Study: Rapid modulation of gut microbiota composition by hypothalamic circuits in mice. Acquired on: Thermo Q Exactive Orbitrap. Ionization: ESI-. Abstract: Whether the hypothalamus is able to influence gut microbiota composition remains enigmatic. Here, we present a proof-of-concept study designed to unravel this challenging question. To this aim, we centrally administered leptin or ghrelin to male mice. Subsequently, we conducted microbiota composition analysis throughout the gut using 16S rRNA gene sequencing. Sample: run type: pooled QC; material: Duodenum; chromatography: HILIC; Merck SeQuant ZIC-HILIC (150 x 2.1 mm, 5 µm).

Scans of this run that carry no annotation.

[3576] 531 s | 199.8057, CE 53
strong (>30%): 162.841 164.838 91.992 199.806 96.057

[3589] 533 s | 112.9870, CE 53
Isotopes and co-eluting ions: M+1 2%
strong (>30%): 68.996
weak (<5%): 112.987 91.989

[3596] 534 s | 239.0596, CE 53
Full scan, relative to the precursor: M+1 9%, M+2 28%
strong (>30%): 91.989 155.250 57.090 126.174 87.574 104.358 122.521 102.481 74.279 55.649 62.392 72.913 70.270 60.188

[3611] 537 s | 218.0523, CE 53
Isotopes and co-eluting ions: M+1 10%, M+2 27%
strong (>30%): 91.992 192.103 76.993 77.999 69.056

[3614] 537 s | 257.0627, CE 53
strong (>30%): 91.994 91.988 185.878 246.973
medium (5-30%): 82.936

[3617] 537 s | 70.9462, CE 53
strong (>30%): 51.154 66.559

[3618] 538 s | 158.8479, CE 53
strong (>30%): 158.848 91.989
medium (5-30%): 128.044 146.906 96.120 81.872

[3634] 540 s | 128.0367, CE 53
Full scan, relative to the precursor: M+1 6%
strong (>30%): 128.037
medium (5-30%): 91.992 91.987 60.896

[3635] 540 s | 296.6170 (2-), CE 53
strong (>30%): 96.961 79.958
medium (5-30%): 496.274 296.618 80.966 106.982
weak (<5%): 124.009 95.953

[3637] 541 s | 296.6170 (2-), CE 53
strong (>30%): 96.961 79.958
medium (5-30%): 496.274 296.617 80.966 106.982 497.278
weak (<5%): 124.009 95.953

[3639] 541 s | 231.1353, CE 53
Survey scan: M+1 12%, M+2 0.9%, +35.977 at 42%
strong (>30%): 130.089 187.110 91.993
medium (5-30%): 231.136 143.120 73.041 91.987 68.996 63.984

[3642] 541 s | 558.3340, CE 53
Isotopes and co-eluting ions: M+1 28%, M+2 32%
strong (>30%): 78.959 284.268
medium (5-30%): 509.344 283.265 96.961 79.958 91.993
weak (<5%): 224.071 360.843 152.997 349.655 207.262 128.047

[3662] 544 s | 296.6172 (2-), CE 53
strong (>30%): 96.961 79.958
medium (5-30%): 98.957 497.277 81.954 80.966 498.277
weak (<5%): 106.982 496.276 95.953 124.009 98.965

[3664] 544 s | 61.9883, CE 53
strong (>30%): 61.988

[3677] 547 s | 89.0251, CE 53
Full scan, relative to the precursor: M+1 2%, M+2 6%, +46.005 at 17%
strong (>30%): 89.025
medium (5-30%): 71.014
weak (<5%): 87.009 81.969

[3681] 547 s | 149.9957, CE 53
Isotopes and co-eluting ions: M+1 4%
strong (>30%): 91.993 149.996
medium (5-30%): 94.079 66.713 65.550 91.411 61.559 50.479

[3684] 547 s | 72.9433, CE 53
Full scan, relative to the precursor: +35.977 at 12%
strong (>30%): 50.431 52.203 52.150

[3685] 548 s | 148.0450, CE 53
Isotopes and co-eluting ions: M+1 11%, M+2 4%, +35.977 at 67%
strong (>30%): 91.992 78.642 66.566 135.531 75.639 106.773 125.486 110.965 88.761 89.352
medium (5-30%): 50.721

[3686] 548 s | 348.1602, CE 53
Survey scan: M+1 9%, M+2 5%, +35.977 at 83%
strong (>30%): 91.991 348.161 74.025 129.105 288.272 278.936 188.057 149.859 312.031
medium (5-30%): 53.036

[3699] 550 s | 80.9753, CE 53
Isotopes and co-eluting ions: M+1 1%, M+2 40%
strong (>30%): 61.764

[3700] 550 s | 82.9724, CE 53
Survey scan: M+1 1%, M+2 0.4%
strong (>30%): 66.959
medium (5-30%): 62.042

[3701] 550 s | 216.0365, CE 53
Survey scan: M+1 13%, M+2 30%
strong (>30%): 216.037 161.699 91.455 74.710 117.309 52.222

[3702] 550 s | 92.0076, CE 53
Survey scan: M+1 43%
strong (>30%): 77.078 81.552 59.445 74.562 57.269

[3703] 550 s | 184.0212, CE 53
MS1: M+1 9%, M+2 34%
strong (>30%): 68.996 69.999
medium (5-30%): 91.992 81.928 68.999 65.932

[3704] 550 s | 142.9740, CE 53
strong (>30%): 72.943 76.494 53.459 55.853 55.473

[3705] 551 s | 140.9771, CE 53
strong (>30%): 70.946 91.992 129.466
medium (5-30%): 57.919 57.791

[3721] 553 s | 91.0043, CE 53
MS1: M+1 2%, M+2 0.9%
strong (>30%): 66.291 52.178 52.389 50.857

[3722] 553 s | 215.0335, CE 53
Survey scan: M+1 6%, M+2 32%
strong (>30%): 215.034 91.991 86.014

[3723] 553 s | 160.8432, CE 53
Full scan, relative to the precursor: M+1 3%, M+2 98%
strong (>30%): 160.844
weak (<5%): 145.756 153.590 133.957

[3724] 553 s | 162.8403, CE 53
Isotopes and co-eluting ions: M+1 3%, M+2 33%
strong (>30%): 162.841
weak (<5%): 91.990 110.046 58.014
